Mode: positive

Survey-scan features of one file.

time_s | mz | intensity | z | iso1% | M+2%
156 | 642.851 | 1.0e4 | 2 | 74 | -
156 | 456.236 | 8.6e3 | - | - | -
156 | 660.633 | 6.7e3 | - | - | -
156 | 679.068 | 6.2e3 | - | - | -
156 | 671.340 | 5.9e3 | 2 | 70 | -
156 | 661.057 | 5.7e3 | - | - | -
156 | 678.931 | 5.1e3 | - | - | -
156 | 578.302 | 4.7e3 | 1 | 61 | -
156 | 501.275 | 4.7e3 | - | - | -
156 | 456.731 | 4.5e3 | - | - | -
156 | 215.092 | 4.3e3 | - | - | -
156 | 682.336 | 4.2e3 | - | - | -
156 | 627.668 | 3.8e3 | 3 | 167 | -
156 | 452.725 | 3.8e3 | - | - | -
156 | 709.651 | 1.5e4 | 1 | 37 | -
156 | 621.195 | 1.4e4 | 2 | 57 | -
156 | 428.903 | 1.3e4 | 3 | 83 | -
156 | 621.573 | 1.2e4 | - | - | -
156 | 710.509 | 1.2e4 | - | - | -
156 | 993.504 | 1.1e4 | - | - | -
156 | 827.752 | 1.0e4 | - | - | -
156 | 828.757 | 9.0e3 | - | - | -
156 | 993.301 | 8.6e3 | - | - | -
156 | 516.290 | 8.0e3 | - | - | -
156 | 993.903 | 7.7e3 | - | - | -
156 | 770.565 | 6.1e3 | 3 | 108 | -
156 | 834.250 | 5.9e3 | 3 | 115 | -
156 | 333.177 | 5.4e3 | - | - | -
156 | 359.229 | 5.1e3 | - | - | -
156 | 448.522 | 5.1e3 | 3 | 46 | -
156 | 621.069 | 4.5e3 | - | - | -
156 | 431.257 | 4.1e3 | - | - | -
156 | 792.079 | 4.1e3 | 3 | 78 | -
156 | 792.244 | 4.1e3 | - | - | -
156 | 770.405 | 4.0e3 | 3 | 178 | -
156 | 715.211 | 3.8e3 | - | - | -
157 | 621.324 | 1.8e4 | - | - | -
157 | 458.308 | 1.1e4 | - | - | -
157 | 834.416 | 7.0e3 | 3 | 91 | -
157 | 327.209 | 5.5e3 | - | - | -
157 | 402.469 | 4.8e3 | - | - | -
157 | 536.291 | 4.6e3 | 3 | 75 | -
157 | 715.354 | 4.6e3 | - | - | -
157 | 434.484 | 4.0e3 | - | - | -
157 | 373.215 | 1.0e4 | 2 | 44 | -
157 | 573.816 | 5.9e3 | - | - | -
157 | 376.214 | 5.6e3 | - | - | -
157 | 392.187 | 1.1e4 | 2 | 40 | -
157 | 538.290 | 1.1e4 | 2 | 51 | -
157 | 384.706 | 9.2e3 | - | - | -
157 | 328.222 | 9.0e3 | - | - | -
157 | 482.266 | 5.8e3 | - | - | -
157 | 482.519 | 5.6e3 | - | - | -
157 | 583.649 | 5.4e3 | - | - | -
157 | 376.207 | 5.2e3 | 2 | 42 | -
157 | 384.961 | 5.0e3 | - | - | -
157 | 384.202 | 4.3e3 | - | - | -
157 | 512.605 | 4.3e3 | 3 | 99 | -
158 | 456.847 | 1.2e4 | - | - | -
158 | 491.602 | 8.2e3 | 3 | 86 | -
158 | 437.989 | 7.4e3 | 2 | 67 | -
158 | 570.804 | 7.4e3 | 2 | 37 | -
158 | 583.338 | 6.4e3 | - | - | -
158 | 570.554 | 6.4e3 | 2 | 100 | -
158 | 605.328 | 4.4e3 | 2 | 47 | -
158 | 489.286 | 4.1e3 | - | - | -
158 | 501.291 | 4.0e3 | - | - | -
158 | 575.335 | 3.7e3 | - | - | -
158 | 477.240 | 1.9e4 | 2 | 58 | -
158 | 456.646 | 1.0e4 | - | - | -
158 | 457.261 | 5.8e3 | - | - | -
158 | 451.260 | 5.3e3 | - | - | -
158 | 454.012 | 5.0e3 | - | - | -
158 | 454.263 | 4.3e3 | - | - | -
158 | 650.838 | 3.8e3 | 2 | 56 | -
158 | 733.844 | 6.7e3 | - | - | -
158 | 418.718 | 6.4e3 | - | - | -
158 | 320.123 | 5.3e3 | - | - | -
158 | 502.214 | 4.8e3 | - | - | -
158 | 508.772 | 4.1e3 | - | - | -
159 | 308.172 | 1.3e4 | 3 | 56 | -
159 | 281.453 | 8.9e3 | - | - | -
159 | 246.170 | 8.3e3 | - | - | -
159 | 265.153 | 5.9e3 | - | - | -
159 | 604.811 | 4.6e3 | - | - | -
159 | 320.819 | 4.6e3 | - | - | -
159 | 508.528 | 4.4e3 | - | - | -
159 | 389.716 | 4.0e3 | - | - | -
159 | 505.763 | 3.9e3 | - | - | -
159 | 480.722 | 3.8e3 | - | - | -
159 | 495.270 | 1.3e4 | - | - | -
159 | 804.387 | 7.5e3 | - | - | -
159 | 460.489 | 5.9e3 | - | - | -
159 | 422.173 | 5.7e3 | - | - | -
159 | 466.755 | 4.9e3 | - | - | -
159 | 529.283 | 4.5e3 | - | - | -
159 | 452.261 | 4.5e3 | - | - | -
159 | 413.681 | 4.2e3 | 2 | 62 | -
159 | 332.217 | 1.2e4 | - | - | -
159 | 201.123 | 1.0e4 | - | - | -
159 | 437.710 | 9.5e3 | - | - | -
159 | 360.212 | 7.9e3 | - | - | -
159 | 173.128 | 6.2e3 | - | - | -
159 | 460.234 | 5.4e3 | 2 | 63 | -
159 | 239.969 | 4.3e3 | - | - | -
159 | 513.741 | 3.9e3 | 2 | 80 | -
159 | 586.046 | 3.8e3 | - | - | -
160 | 393.209 | 2.4e4 | - | - | -
160 | 388.253 | 1.7e4 | - | - | -
160 | 609.321 | 1.3e4 | 1 | 28 | -
160 | 409.209 | 1.2e4 | - | - | -
160 | 371.223 | 1.1e4 | - | - | -
160 | 439.218 | 5.8e3 | - | - | -
160 | 394.233 | 5.4e3 | - | - | -
160 | 674.398 | 4.5e3 | 2 | 70 | -
160 | 449.937 | 1.4e4 | 3 | 86 | -
160 | 497.272 | 1.1e4 | 2 | 43 | -
160 | 493.787 | 6.8e3 | - | - | -
160 | 438.713 | 6.1e3 | - | - | -
160 | 141.000 | 4.7e3 | - | - | -
160 | 593.908 | 4.4e3 | - | - | -
160 | 585.604 | 1.1e4 | 3 | 83 | -
160 | 374.541 | 9.2e3 | 3 | 58 | -
160 | 503.506 | 6.8e3 | - | - | -
160 | 503.757 | 6.6e3 | - | - | -
160 | 346.198 | 5.9e3 | - | - | -
160 | 394.227 | 5.0e3 | - | - | -
160 | 513.239 | 4.9e3 | - | - | -
160 | 331.848 | 3.9e3 | - | - | -
160 | 387.260 | 3.9e3 | - | - | -
160 | 403.008 | 3.8e3 | - | - | -
160 | 673.348 | 3.7e3 | - | - | -
161 | 255.942 | 7.9e3 | - | - | -
161 | 401.556 | 5.8e3 | 3 | 49 | -
161 | 438.717 | 4.7e3 | - | - | -
161 | 400.488 | 4.3e3 | - | - | -
161 | 671.006 | 4.0e3 | 3 | 146 | -
161 | 535.256 | 3.8e3 | - | - | -
161 | 401.233 | 7.6e3 | - | - | -
161 | 458.250 | 6.4e3 | 2 | 55 | -
161 | 377.146 | 4.8e3 | - | - | -
161 | 245.186 | 1.1e4 | - | - | -
161 | 272.183 | 9.5e3 | - | - | -
161 | 605.308 | 6.2e3 | 2 | 56 | -
161 | 463.997 | 5.4e3 | - | - | -
161 | 323.155 | 4.5e3 | - | - | -
161 | 543.615 | 1.1e4 | 3 | 77 | -
161 | 464.409 | 8.1e3 | - | - | -
161 | 557.087 | 8.0e3 | - | - | -
161 | 464.245 | 7.3e3 | 3 | 91 | -
161 | 557.284 | 6.2e3 | 1 | 57 | 89
161 | 306.145 | 5.1e3 | - | - | -
161 | 609.313 | 4.8e3 | - | - | -
161 | 382.479 | 4.2e3 | - | - | -
161 | 416.247 | 3.7e3 | - | - | -
162 | 544.288 | 1.5e4 | 1 | 23 | -
162 | 544.622 | 7.1e3 | - | - | -
162 | 639.337 | 6.6e3 | - | - | -
162 | 509.300 | 6.6e3 | - | - | -
162 | 382.229 | 6.2e3 | - | - | -
162 | 556.887 | 5.4e3 | - | - | -
162 | 552.697 | 4.7e3 | - | - | -
162 | 450.750 | 4.1e3 | - | - | -
162 | 815.921 | 3.7e3 | - | - | -
162 | 328.223 | 2.1e4 | 1 | 16 | -
162 | 777.633 | 1.4e4 | 2 | 132 | -
162 | 632.324 | 1.3e4 | - | - | -
162 | 948.965 | 9.7e3 | - | - | -
162 | 335.640 | 7.4e3 | - | - | -
162 | 450.504 | 6.4e3 | - | - | -
162 | 558.948 | 6.1e3 | 3 | 91 | -
162 | 328.657 | 6.0e3 | - | - | -
162 | 541.283 | 5.8e3 | 2 | 77 | -
162 | 441.229 | 5.0e3 | - | - | -
162 | 330.207 | 4.3e3 | - | - | -
162 | 672.850 | 4.2e3 | - | - | -
162 | 777.886 | 2.3e4 | 2 | 54 | -
162 | 948.463 | 2.1e4 | - | - | -
162 | 948.212 | 1.8e4 | 2 | 88 | -
162 | 759.373 | 1.7e4 | - | - | -
162 | 493.287 | 8.7e3 | - | - | -
162 | 147.091 | 8.5e3 | - | - | -
162 | 526.292 | 8.4e3 | - | - | -
162 | 766.562 | 8.0e3 | - | - | -
162 | 947.961 | 6.9e3 | - | - | -
162 | 461.768 | 6.8e3 | - | - | -
162 | 506.625 | 6.3e3 | 3 | 99 | -
162 | 437.864 | 5.9e3 | - | - | -
162 | 766.763 | 5.9e3 | - | - | -
162 | 419.715 | 5.5e3 | - | - | -
162 | 615.015 | 5.0e3 | - | - | -
162 | 413.239 | 4.8e3 | 2 | 58 | -
162 | 728.362 | 4.5e3 | - | - | -
162 | 766.963 | 4.2e3 | - | - | -
163 | 758.575 | 1.3e4 | 1 | 75 | -
163 | 701.383 | 7.6e3 | 3 | 95 | -
163 | 526.539 | 7.5e3 | - | - | -
163 | 485.914 | 7.5e3 | 3 | 94 | -
163 | 392.215 | 6.6e3 | - | - | -
163 | 526.787 | 6.0e3 | - | - | -
